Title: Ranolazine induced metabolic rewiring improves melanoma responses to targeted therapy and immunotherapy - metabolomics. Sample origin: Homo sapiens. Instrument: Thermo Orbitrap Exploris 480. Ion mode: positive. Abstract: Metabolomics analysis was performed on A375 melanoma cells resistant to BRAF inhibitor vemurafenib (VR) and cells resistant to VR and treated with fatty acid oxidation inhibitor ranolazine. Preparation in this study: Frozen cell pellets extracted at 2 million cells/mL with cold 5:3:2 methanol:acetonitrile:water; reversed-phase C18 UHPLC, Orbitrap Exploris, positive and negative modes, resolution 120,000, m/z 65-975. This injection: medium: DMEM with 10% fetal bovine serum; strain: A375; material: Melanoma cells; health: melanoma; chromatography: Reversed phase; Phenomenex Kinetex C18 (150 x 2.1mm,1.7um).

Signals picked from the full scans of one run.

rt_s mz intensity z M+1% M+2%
239 275.938 3.9e4 - - -
239 181.996 1.4e5 - - -
239 185.116 4.3e4 - - -
239 175.018 7.9e4 - - -
240 126.972 8.6e5 - - -
240 247.943 1.6e5 - - -
240 108.962 7.2e4 - - -
240 325.921 7.0e4 - - -
240 90.507 7.2e5 - - -
240 96.011 1.4e5 - - -
240 112.520 1.2e5 - - -
240 204.045 8.0e4 - - -
240 231.971 5.6e4 - - -
240 396.544 5.2e4 - - -
240 72.044 4.5e4 - - -
240 106.992 7.2e4 - - -
240 381.131 4.4e4 - - -
240 219.174 4.0e4 - - -
240 130.008 6.6e5 - - -
240 307.511 6.4e4 - - -
240 241.607 5.0e4 - - -
240 179.990 4.8e4 - - -
240 179.063 4.8e4 - - -
240 90.977 4.3e4 - - -
241 199.029 6.7e5 - - -
241 176.013 4.2e5 - - -
241 163.018 7.1e4 - - -
241 606.533 6.6e4 - - -
241 177.055 4.2e4 - - -
241 148.019 2.5e5 - - -
241 161.050 1.8e5 - - -
241 200.766 9.0e4 - - -
241 116.976 5.2e4 - - -
241 107.020 4.9e4 - - -
241 283.190 4.1e4 - - -
241 143.040 4.5e5 - - -
241 171.034 1.4e5 - - -
242 92.503 4.1e4 - - -
242 281.267 4.1e4 - - -
242 167.013 5.7e5 - - -
242 112.520 1.1e5 - - -
243 606.783 8.6e4 - - -
243 392.288 4.0e4 - - -
243 175.131 4.0e4 - - -
243 607.033 5.8e4 - - -
243 411.021 5.0e4 - - -
243 171.101 5.0e4 - - -
243 284.286 4.3e4 - - -
243 151.112 3.9e4 - - -
243 208.131 4.0e4 - - -
244 242.211 4.4e4 - - -
244 611.185 3.9e4 - - -
244 185.117 4.3e4 - - -
244 432.026 5.0e4 - - -
245 195.138 4.3e4 - - -
245 227.411 9.9e4 - - -
245 243.159 3.9e4 - - -
245 194.115 3.5e5 - - -
245 94.547 1.1e5 - - -
245 171.101 4.9e4 - - -
245 149.953 4.3e4 - - -
246 610.184 9.5e4 - - -
246 99.034 4.3e4 - - -
246 299.277 5.2e4 - - -
246 114.517 4.1e4 - - -
247 606.532 4.0e4 - - -
247 99.512 5.5e5 - - -
247 129.018 4.4e4 - - -
247 255.251 4.3e4 - - -
247 111.055 3.9e4 - - -
247 110.018 5.6e4 - - -
247 445.120 4.4e4 - - -
247 116.107 3.9e4 - - -
248 192.976 4.3e4 - - -
248 223.169 4.1e4 - - -
248 169.977 4.0e4 - - -
248 227.410 1.0e5 - - -
248 578.914 6.1e4 - - -
248 119.029 4.5e4 - - -
248 167.143 3.9e4 - - -
249 98.015 5.3e4 - - -
250 301.474 1.9e5 - - -
250 321.987 1.7e5 - - -
250 190.993 8.9e4 - - -
250 113.517 9.5e4 - - -
250 138.480 5.4e4 - - -
250 183.988 6.0e4 - - -
251 359.149 1.1e5 - - -
251 171.102 6.9e4 - - -
251 225.149 4.1e4 - - -
252 181.996 4.2e4 - - -
253 312.253 5.6e4 - - -
253 94.003 5.4e4 - - -
253 183.988 5.0e4 - - -
253 113.029 4.3e4 - - -
253 265.216 4.0e4 - - -
254 93.004 1.1e5 - - -
254 155.993 4.3e4 - - -
254 123.964 4.1e4 - - -
255 112.519 5.3e4 - - -
